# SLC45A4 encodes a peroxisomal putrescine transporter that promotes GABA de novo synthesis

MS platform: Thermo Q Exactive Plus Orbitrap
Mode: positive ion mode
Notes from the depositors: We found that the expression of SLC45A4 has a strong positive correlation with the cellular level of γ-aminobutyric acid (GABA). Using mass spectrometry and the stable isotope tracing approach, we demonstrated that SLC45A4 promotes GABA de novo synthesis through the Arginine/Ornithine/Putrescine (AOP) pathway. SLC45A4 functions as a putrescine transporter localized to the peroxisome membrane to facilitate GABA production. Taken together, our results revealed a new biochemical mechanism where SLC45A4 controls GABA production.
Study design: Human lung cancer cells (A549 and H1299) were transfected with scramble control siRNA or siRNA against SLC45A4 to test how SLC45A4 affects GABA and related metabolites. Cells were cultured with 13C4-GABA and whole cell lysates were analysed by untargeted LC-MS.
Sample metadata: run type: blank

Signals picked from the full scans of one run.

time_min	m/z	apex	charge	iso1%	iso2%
11.93	239.089	3.1e4	-	-	-
11.97	286.996	5.4e4	-	-	-
11.97	215.125	7.0e4	-	-	-
12.01	175.119	4.4e4	-	-	-
12.09	261.109	1.8e5	-	-	-
12.15	449.337	7.0e4	-	-	-
12.15	335.181	6.7e4	-	-	-
12.25	304.007	3.0e4	-	-	-
12.27	220.971	2.9e4	-	-	-
12.47	444.985	3.7e4	-	-	-
12.52	337.983	3.4e4	-	-	-
12.54	173.078	6.0e4	-	-	-
12.54	302.243	3.0e4	-	-	-
12.64	159.149	3.0e4	-	-	-
12.65	465.001	2.9e4	-	-	-
12.67	405.994	3.2e4	-	-	-
12.69	141.138	2.9e4	-	-	-
12.78	338.967	1.7e5	-	-	-
12.78	404.992	1.5e5	-	-	-
12.78	486.995	5.2e4	-	-	-
12.78	175.001	2.9e4	-	-	-
12.78	144.032	3.2e4	-	-	-
12.79	255.980	4.0e4	-	-	-
12.82	177.007	4.0e4	-	-	-
12.82	116.986	3.0e4	-	-	-
12.83	342.975	3.6e4	-	-	-
12.85	245.042	3.7e4	-	-	-
12.85	323.002	3.4e4	-	-	-
12.85	240.002	3.0e4	-	-	-
12.87	204.053	3.1e4	-	-	-
12.87	244.066	3.9e4	-	-	-
12.91	180.109	6.8e4	-	-	-
12.91	260.044	1.3e5	-	-	-
12.91	97.992	3.0e4	-	-	-
12.93	480.978	5.5e4	-	-	-
12.93	143.036	3.2e4	-	-	-
12.94	219.017	3.2e4	-	-	-
12.96	296.956	3.3e4	-	-	-
12.96	362.928	3.1e4	-	-	-
12.96	183.032	3.2e4	-	-	-
12.98	158.996	8.3e4	-	-	-
12.99	496.956	3.7e4	-	-	-
13.00	218.033	1.8e5	-	-	-
13.00	379.993	8.5e4	-	-	-
13.00	117.114	4.8e4	-	-	-
13.00	204.016	4.2e4	-	-	-
13.02	282.013	3.4e4	-	-	-
13.06	112.087	4.1e4	-	-	-
13.21	257.932	4.3e4	-	-	-
13.27	156.981	2.9e4	-	-	-
13.32	260.001	4.8e4	-	-	-
13.33	142.938	1.5e5	-	-	-
13.34	406.279	9.7e4	-	-	-
13.34	243.973	4.9e4	-	-	-
13.34	244.023	3.1e4	-	-	-
13.35	281.933	6.4e4	-	-	-
13.35	322.909	5.4e4	-	-	-
13.35	306.932	4.2e4	-	-	-
13.35	246.923	2.9e4	-	-	-
13.36	218.974	4.1e4	-	-	-
13.37	164.920	1.3e5	-	-	-
13.37	265.955	7.3e4	-	-	-
13.37	259.951	6.8e4	-	-	-
13.42	118.065	3.1e4	-	-	-
13.62	156.149	3.0e4	-	-	-
13.69	225.109	3.4e4	-	-	-
13.84	330.008	4.5e4	-	-	-
13.98	162.091	3.1e4	-	-	-
14.16	137.065	4.6e4	-	-	-
14.31	413.265	3.6e4	-	-	-
14.34	388.211	3.4e4	-	-	-
14.34	408.308	3.9e4	-	-	-
14.38	130.123	3.1e4	-	-	-
14.52	384.207	5.6e4	-	-	-
14.60	130.159	1.8e5	-	-	-
14.88	182.165	7.1e4	-	-	-
15.04	402.210	3.2e4	-	-	-
15.21	296.918	4.2e4	-	-	-
15.23	384.976	3.7e4	-	-	-
15.23	189.970	3.1e4	-	-	-
15.27	220.971	3.3e4	-	-	-
15.28	107.967	6.1e4	-	-	-
15.29	326.935	3.1e4	-	-	-
15.34	157.083	5.6e4	-	-	-
15.34	250.949	4.6e4	-	-	-
15.34	162.907	4.0e4	-	-	-
15.37	352.967	4.1e4	-	-	-
15.37	234.917	7.7e4	-	-	-
15.38	411.009	6.4e4	-	-	-
15.39	304.007	3.7e4	-	-	-
15.42	263.984	6.3e4	-	-	-
15.45	344.984	1.8e5	-	-	-
15.45	278.955	6.0e4	-	-	-
15.53	460.962	3.1e4	-	-	-
15.56	378.959	4.8e4	-	-	-
15.61	180.109	8.0e4	-	-	-
15.63	167.154	4.1e4	-	-	-
15.66	198.989	1.1e5	-	-	-
15.66	297.991	5.9e4	-	-	-
15.67	204.016	4.4e4	-	-	-
15.67	245.042	3.0e4	-	-	-
15.67	420.970	1.4e5	-	-	-
15.67	158.996	9.9e4	-	-	-
15.67	146.165	7.8e4	-	-	-
15.67	226.073	6.2e4	-	-	-
15.67	255.980	3.3e4	-	-	-
15.67	325.019	3.0e4	-	-	-
15.68	117.114	6.5e4	-	-	-
15.68	502.973	5.2e4	-	-	-
15.68	340.996	3.6e4	-	-	-
15.69	202.056	1.8e5	1	11	15
15.69	201.026	1.2e5	-	-	-
15.69	177.007	6.0e4	-	-	-
15.69	480.978	3.8e4	-	-	-
15.69	339.017	3.3e4	-	-	-
15.70	203.223	8.1e4	-	-	-
15.70	219.017	5.0e4	-	-	-
15.70	116.986	4.0e4	-	-	-
15.71	260.044	1.6e5	1	10	-
15.71	183.011	3.7e4	-	-	-
15.71	186.043	8.7e4	-	-	-
15.71	185.046	6.2e4	-	-	-
15.71	496.956	3.4e4	-	-	-
15.71	323.039	2.9e4	-	-	-
15.73	139.050	1.0e5	-	-	-
15.73	271.078	4.6e4	-	-	-
15.74	244.066	4.6e4	-	-	-
15.75	218.974	3.3e4	-	-	-
15.76	260.001	3.1e4	-	-	-
15.77	323.002	3.7e4	-	-	-
15.79	188.117	3.1e4	-	-	-
15.79	183.102	3.5e4	-	-	-
15.79	162.076	3.3e4	-	-	-
15.80	204.123	3.1e4	-	-	-
15.81	252.144	7.5e4	-	-	-
15.81	266.123	4.3e4	-	-	-
15.81	235.117	3.6e4	-	-	-
15.82	234.170	7.5e4	-	-	-
15.85	206.138	8.8e4	-	-	-
15.85	147.113	6.5e4	-	-	-
15.85	116.071	1.3e5	-	-	-
15.86	508.002	4.5e4	-	-	-
15.87	322.185	7.3e4	-	-	-
15.87	259.960	4.1e4	-	-	-
15.89	164.092	4.6e4	-	-	-
15.89	300.937	3.9e4	-	-	-
15.89	148.097	5.2e4	-	-	-
15.89	90.055	4.5e4	-	-	-
15.90	176.103	2.9e4	-	-	-
15.91	120.066	3.7e4	-	-	-
15.92	365.105	2.9e4	-	-	-
15.93	167.106	5.1e4	-	-	-
15.99	327.141	7.3e4	-	-	-
15.99	305.159	4.7e4	-	-	-
16.03	164.930	9.5e4	-	-	-
16.05	220.925	4.2e4	-	-	-
16.05	155.106	4.0e4	-	-	-
16.05	142.948	1.4e5	-	-	-
16.06	156.077	7.0e4	-	-	-
16.07	175.119	7.4e4	-	-	-
16.17	159.149	3.0e4	-	-	-
16.19	239.001	4.2e4	-	-	-
16.20	185.117	4.2e4	-	-	-
16.22	149.128	3.5e4	-	-	-
16.34	169.122	3.2e4	-	-	-
16.36	316.227	3.3e4	-	-	-
16.40	171.101	3.0e4	-	-	-
16.46	141.091	3.5e4	-	-	-
16.58	449.337	3.0e4	-	-	-
16.78	135.084	3.8e4	-	-	-
16.84	184.181	6.6e4	-	-	-
16.86	253.238	3.8e4	-	-	-
16.90	157.133	8.7e4	-	-	-
16.92	159.149	3.0e4	-	-	-
16.92	84.045	8.5e4	-	-	-
16.96	157.122	2.9e4	-	-	-
16.98	117.066	3.0e4	-	-	-
17.02	135.080	3.8e4	-	-	-
17.03	241.104	3.0e4	-	-	-
17.04	132.089	3.3e4	-	-	-
17.05	124.097	6.0e4	-	-	-
17.07	353.229	4.9e4	-	-	-
17.07	324.216	3.6e4	-	-	-
17.11	173.128	3.2e4	-	-	-
17.13	198.149	3.2e4	-	-	-
17.13	228.123	3.1e4	-	-	-
17.15	133.097	5.2e4	-	-	-
17.15	152.128	1.1e5	-	-	-
17.17	123.085	1.3e5	-	-	-
17.17	143.107	3.1e4	-	-	-
17.19	205.068	6.7e4	-	-	-
17.20	156.149	3.3e4	-	-	-
17.20	85.042	2.9e4	-	-	-
17.26	330.263	6.5e4	-	-	-
17.27	107.071	4.8e4	-	-	-
17.31	123.055	1.3e5	-	-	-
17.35	120.102	5.4e4	-	-	-
17.43	150.112	7.6e4	-	-	-
17.45	131.082	3.2e4	-	-	-
17.49	225.109	4.4e4	-	-	-
17.49	257.099	6.6e4	-	-	-
17.54	189.073	1.1e5	-	-	-
17.65	384.976	3.7e4	-	-	-
17.65	352.967	3.6e4	-	-	-
17.69	426.987	1.2e5	-	-	-
17.74	144.063	6.4e4	-	-	-
17.79	164.115	3.2e4	-	-	-
17.81	246.923	3.6e4	-	-	-
17.84	287.220	5.2e4	-	-	-
17.85	368.945	5.2e4	-	-	-
17.86	133.101	3.1e4	-	-	-
17.87	286.942	1.1e5	-	-	-
17.89	413.265	6.7e4	-	-	-
17.90	360.323	3.5e4	-	-	-
17.91	264.253	1.2e5	-	-	-
17.93	396.394	9.5e4	1	28	-
17.93	331.002	5.2e4	-	-	-
17.93	327.007	1.4e5	-	-	-
17.93	304.284	2.9e4	-	-	-
17.95	117.091	7.7e4	-	-	-
17.96	385.060	4.6e4	-	-	-
17.96	441.297	3.0e4	-	-	-
17.97	392.906	2.9e4	-	-	-
17.97	301.141	5.9e4	-	-	-
17.99	447.346	3.8e4	-	-	-
17.99	297.180	3.6e4	-	-	-
17.99	429.368	2.9e4	-	-	-
17.99	477.368	3.6e4	-	-	-
18.00	384.325	3.0e4	-	-	-
18.01	186.149	4.1e4	-	-	-
18.02	230.247	1.8e5	-	-	-
18.02	182.117	8.7e4	-	-	-
18.02	387.057	4.2e4	-	-	-
18.03	186.912	3.6e4	-	-	-
18.05	237.196	6.4e4	-	-	-
18.06	337.212	3.6e4	-	-	-
18.07	210.956	1.0e5	-	-	-
18.07	184.133	3.6e4	-	-	-
18.07	250.949	1.3e5	-	-	-
18.11	358.918	3.4e4	-	-	-
18.13	129.052	3.8e4	-	-	-
18.13	721.505	3.7e4	-	-	-
18.13	249.169	3.2e4	-	-	-
18.14	380.900	5.4e4	-	-	-
18.14	181.133	4.4e4	-	-	-
18.15	226.987	1.2e5	-	-	-
18.15	238.180	3.2e4	-	-	-
18.16	233.078	8.4e4	-	-	-
18.16	162.091	5.2e4	-	-	-
18.16	154.122	3.9e4	-	-	-
18.17	332.331	4.1e4	-	-	-
18.18	262.113	3.6e4	-	-	-
18.18	296.918	1.1e5	-	-	-
18.18	157.083	9.5e4	-	-	-
18.18	174.149	5.8e4	-	-	-
18.18	326.378	4.1e4	-	-	-
18.19	684.202	4.7e4	1	61	47
18.19	294.938	3.8e4	-	-	-
18.22	304.299	5.4e4	-	-	-
18.23	759.221	3.9e4	1	78	-
18.23	284.331	3.0e4	-	-	-
18.24	274.910	7.7e4	-	-	-
18.24	244.263	4.2e4	-	-	-
18.24	130.123	3.6e4	-	-	-
18.24	156.138	1.4e5	-	-	-
18.24	698.253	3.8e4	-	-	-
18.25	758.220	5.6e4	-	-	-
18.27	126.103	3.1e4	-	-	-
18.29	182.165	8.1e4	-	-	-
18.29	316.920	5.3e4	-	-	-
18.32	202.180	1.4e5	-	-	-
18.35	318.900	7.4e4	-	-	-
18.36	832.238	3.1e4	-	-	-
18.46	214.253	3.4e4	-	-	-
18.47	106.972	4.1e4	-	-	-
18.48	274.936	5.2e4	-	-	-
18.49	184.920	6.3e4	-	-	-
18.52	186.221	3.1e4	-	-	-
18.75	337.104	7.4e4	-	-	-
18.82	184.889	6.7e4	-	-	-
18.82	408.308	5.5e4	-	-	-
18.84	162.907	7.7e4	-	-	-
18.85	339.345	3.7e4	-	-	-
18.88	250.177	3.0e4	-	-	-
18.90	237.169	3.0e4	-	-	-
18.93	146.980	1.3e5	-	-	-
18.93	158.190	5.2e4	-	-	-
18.97	182.165	8.2e4	-	-	-
18.97	183.149	5.0e4	-	-	-
18.97	126.103	3.0e4	-	-	-
18.98	167.154	3.5e4	-	-	-
19.01	80.948	4.8e4	-	-	-
19.01	229.199	3.4e4	-	-	-
19.02	208.154	5.8e4	-	-	-
19.03	177.148	5.6e4	-	-	-
19.05	148.993	3.8e4	-	-	-
19.06	217.107	1.7e5	-	-	-
19.06	198.185	5.8e4	-	-	-
19.06	336.310	3.0e4	-	-	-
19.07	292.284	3.4e4	-	-	-
19.10	406.279	1.5e5	-	-	-
19.10	244.190	9.7e4	-	-	-
19.11	284.185	8.0e4	-	-	-
19.12	149.117	3.8e4	-	-	-
19.13	407.283	3.5e4	-	-	-
19.14	238.201	6.3e4	-	-	-
19.14	388.211	4.6e4	-	-	-
19.15	196.154	6.5e4	-	-	-
19.15	208.934	5.5e4	-	-	-
19.16	333.152	5.6e4	-	-	-
19.17	219.174	1.0e5	-	-	-
19.18	230.916	5.9e4	-	-	-
19.18	240.180	5.8e4	-	-	-
19.18	247.884	3.4e4	-	-	-
19.19	226.180	1.6e5	-	-	-
19.20	358.200	3.1e4	-	-	-
19.27	214.983	4.8e4	-	-	-
19.27	280.175	3.0e4	-	-	-
19.31	309.282	3.2e4	-	-	-
19.32	296.170	2.9e4	-	-	-
19.33	162.008	6.0e4	-	-	-
19.41	229.962	6.8e4	-	-	-
19.44	220.169	3.1e4	-	-	-
19.46	250.891	4.4e4	-	-	-
19.48	266.174	2.9e4	-	-	-
19.49	182.190	2.9e4	-	-	-
19.50	193.002	6.4e4	-	-	-
19.51	209.153	3.9e4	-	-	-
19.53	289.292	2.9e4	-	-	-
19.55	144.175	1.0e5	-	-	-
19.59	288.289	1.4e5	-	-	-
19.64	251.046	3.3e4	-	-	-
19.65	123.941	3.3e4	-	-	-
19.65	189.970	1.1e5	-	-	-
19.66	126.103	3.0e4	-	-	-
19.67	270.279	3.5e4	-	-	-
19.67	182.165	6.7e4	-	-	-
19.70	532.160	3.0e4	-	-	-
19.75	253.923	8.8e4	-	-	-
19.75	295.934	4.3e4	-	-	-
19.78	165.091	3.3e4	-	-	-
19.78	218.154	3.1e4	-	-	-
19.85	124.076	6.9e4	-	-	-
19.91	322.258	2.9e4	-	-	-
19.99	319.895	6.5e4	-	-	-
20.10	298.908	4.1e4	-	-	-
20.10	297.913	4.8e4	-	-	-
20.14	264.180	2.9e4	-	-	-
20.18	147.959	8.7e4	-	-	-
20.22	213.931	8.7e4	-	-	-
20.36	182.165	6.5e4	-	-	-
20.36	126.103	2.9e4	-	-	-
20.36	167.154	3.5e4	-	-	-
20.38	232.936	5.9e4	-	-	-
20.41	192.944	7.6e4	-	-	-
20.52	147.091	3.0e4	-	-	-
20.54	204.939	5.4e4	-	-	-
20.58	101.079	3.6e4	-	-	-
20.60	103.131	4.2e4	-	-	-
20.60	329.909	3.0e4	-	-	-
20.68	202.921	5.3e4	-	-	-
20.69	310.903	3.9e4	-	-	-
20.69	247.906	2.9e4	-	-	-
20.70	116.144	6.1e4	-	-	-
20.70	178.134	5.2e4	-	-	-
20.80	164.017	3.1e4	-	-	-
20.92	133.076	7.4e4	-	-	-
21.00	101.116	4.5e4	-	-	-
21.05	182.165	6.2e4	-	-	-
21.07	158.154	1.8e5	-	-	-
21.40	128.143	5.5e4	-	-	-
21.44	73.077	1.1e5	-	-	-
21.46	217.106	1.0e5	-	-	-
21.73	81.045	8.0e4	-	-	-
21.75	182.165	5.3e4	-	-	-
